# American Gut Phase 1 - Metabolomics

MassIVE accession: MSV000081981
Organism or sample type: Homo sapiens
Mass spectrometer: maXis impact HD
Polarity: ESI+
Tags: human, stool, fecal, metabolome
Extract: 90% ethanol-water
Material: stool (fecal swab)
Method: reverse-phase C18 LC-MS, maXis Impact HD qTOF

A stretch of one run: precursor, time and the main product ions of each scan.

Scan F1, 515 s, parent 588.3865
strong (>30%): 588.388 586.043 227.202
medium (5-30%): 586.415 585.903 567.495 558.012 496.347 496.025 463.694 381.315 351.344 328.315 319.233 311.295 255.235 233.176 228.205 225.795 217.147 199.169 186.116 183.174 182.972 175.135 173.154 160.137 159.080 149.050 135.118 117.092 115.111 101.097 89.062 87.042

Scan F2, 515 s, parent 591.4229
strong (>30%): 591.426 588.888 588.388 117.092
medium (5-30%): 589.877 589.438 589.394 588.754 433.287 414.284 327.333 316.258 311.297 310.319 309.329 307.003 299.066 294.144 291.215 243.211 233.169 228.206 227.204 184.126 175.133 173.153 171.136 154.107 143.108 133.085 118.095 116.079 115.111 103.037 87.046 86.060

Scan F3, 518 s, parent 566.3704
strong (>30%): 566.373
medium (5-30%): 564.390 563.889 322.239 311.294 310.306 299.310 283.267 282.278 281.299 227.201 210.118
weak (<5%): 564.520 530.488 369.239 348.037 313.165 309.321 309.284 308.193 288.069 269.092 227.157 227.058 192.131 175.142 171.133 147.120 131.069 127.114 117.054 101.095 87.043

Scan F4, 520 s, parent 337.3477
strong (>30%): 337.344
medium (5-30%): 326.922 321.314 310.905 303.285 296.294 267.276 251.245 239.241 228.208 226.204 197.155 187.154 170.155 159.090 156.137 149.133 125.095 124.117 111.115 109.102 107.085 98.104 97.104 89.059 83.085 81.067

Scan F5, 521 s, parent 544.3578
strong (>30%): 544.358
medium (5-30%): 542.392 541.835 541.307 526.454 525.848 495.832 483.369 476.859 443.271 403.413 375.091 302.215 301.202 273.169 270.084 252.266 244.169 193.195 185.138 183.174 179.073 175.132 163.903 149.134 119.051 117.093 89.060 83.082
weak (<5%): 493.839 307.263 291.216 291.085 246.944

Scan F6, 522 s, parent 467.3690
strong (>30%): 467.372
medium (5-30%): 465.375 465.330 409.380 385.301 347.368 341.283 279.138 269.137 267.050 249.260 247.212 239.147 228.051 225.065 223.121 177.167 165.126 163.151 159.063 143.102 133.082 111.100 110.109 85.098

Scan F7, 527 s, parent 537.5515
strong (>30%): 282.283
medium (5-30%): 535.410 535.368 534.491 522.484 511.355 499.229 373.038 359.344 311.285 307.263 300.309 300.046 299.306 285.013 284.289 282.922 281.732 281.296 269.982 268.969 261.188 256.264 255.233 254.238 230.251 227.201 215.152 204.113 203.133 187.101 146.113 133.083 103.072 96.086 87.043

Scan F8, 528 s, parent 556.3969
strong (>30%): 554.405 553.407
medium (5-30%): 540.480 389.245 240.836 186.121 175.133 151.162 146.089 117.092 87.044
weak (<5%): 546.369 521.148 499.293 488.577 311.308 309.197 302.702 291.222 262.253 244.165 240.222 227.203 223.073 216.151 215.144 204.151 199.013 181.121 146.112 145.100 133.104 133.084 130.067 125.093 79.055

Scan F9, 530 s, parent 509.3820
strong (>30%): 509.379
medium (5-30%): 507.564 507.196 232.060 203.133 150.841 133.973 109.100 89.062
weak (<5%): 507.303 506.148 504.112 491.380 323.675 284.296 267.165 247.175 240.155 228.201 227.201 223.036 211.192 205.198 192.185 174.987 147.114 127.150 98.985

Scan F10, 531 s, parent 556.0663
strong (>30%): 117.090
medium (5-30%): 554.442 554.407 553.417 488.273 438.795 407.314 365.336 331.248 313.211 296.253 294.219 291.226 282.271 275.212 262.261 262.195 260.182 244.162 234.186 233.176 227.199 215.144 204.153 201.169 196.141 186.124 177.166 175.133 169.115 146.113 137.110 115.076 96.078 95.084 81.031

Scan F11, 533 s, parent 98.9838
strong (>30%): 98.983
medium (5-30%): 99.053

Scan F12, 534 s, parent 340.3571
strong (>30%): 340.360
medium (5-30%): 338.271 308.921 303.304 256.267 97.100 88.073 86.062 86.030
weak (<5%): 338.355 324.312 322.327 321.191 307.184 197.129 180.186 167.181 160.121 147.017 133.087 97.066 95.085
